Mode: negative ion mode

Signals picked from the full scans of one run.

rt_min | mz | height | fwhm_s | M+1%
11.29 | 182.927 | 1.1e1 | 5 | -
11.29 | 189.881 | 1.0e1 | 11 | -
11.29 | 312.765 | 8.1e0 | 9 | -
11.31 | 214.819 | 1.1e1 | 12 | -
11.33 | 264.810 | 1.7e1 | 8 | -
11.34 | 304.773 | 3.0e1 | 10 | -
11.34 | 310.771 | 1.6e1 | 11 | -
11.34 | 401.800 | 1.6e1 | 7 | -
11.34 | 112.981 | 1.0e1 | 10 | -
11.36 | 494.715 | 1.6e1 | 9 | -
11.36 | 208.860 | 1.5e1 | 9 | -
11.38 | 145.894 | 2.5e1 | 4 | -
11.38 | 148.894 | 2.2e1 | 5 | -
11.38 | 300.784 | 1.6e1 | 6 | -
11.39 | 188.878 | 1.4e1 | 9 | -
11.39 | 237.862 | 1.1e1 | 13 | -
11.41 | 220.822 | 2.0e1 | 13 | -
11.41 | 146.920 | 1.8e1 | 5 | -
11.43 | 306.772 | 2.1e1 | 28 | -
11.43 | 243.848 | 1.9e1 | 6 | -
11.43 | 102.961 | 1.6e1 | 16 | -
11.44 | 140.895 | 2.1e1 | 12 | -
11.44 | 118.924 | 1.7e1 | 15 | -
11.44 | 263.808 | 6.2e0 | 7 | -
11.46 | 429.786 | 2.8e1 | 20 | -
11.46 | 180.933 | 1.4e1 | 14 | -
11.46 | 189.877 | 1.4e1 | 13 | -
11.46 | 527.696 | 9.3e0 | 9 | -
11.48 | 176.853 | 2.6e1 | 24 | -
11.48 | 190.882 | 2.3e1 | 12 | -
11.48 | 184.884 | 1.9e1 | 16 | -
11.48 | 198.890 | 1.8e1 | 7 | -
11.48 | 248.844 | 1.0e1 | 11 | -
11.48 | 192.920 | 8.6e0 | 6 | -
11.50 | 262.808 | 2.4e1 | 6 | -
11.51 | 558.642 | 7.1e0 | 5 | -
11.53 | 112.984 | 1.0e1 | 10 | -
11.53 | 321.738 | 1.0e1 | 9 | -
11.55 | 322.741 | 1.6e1 | 9 | -
11.55 | 174.890 | 1.6e1 | 33 | -
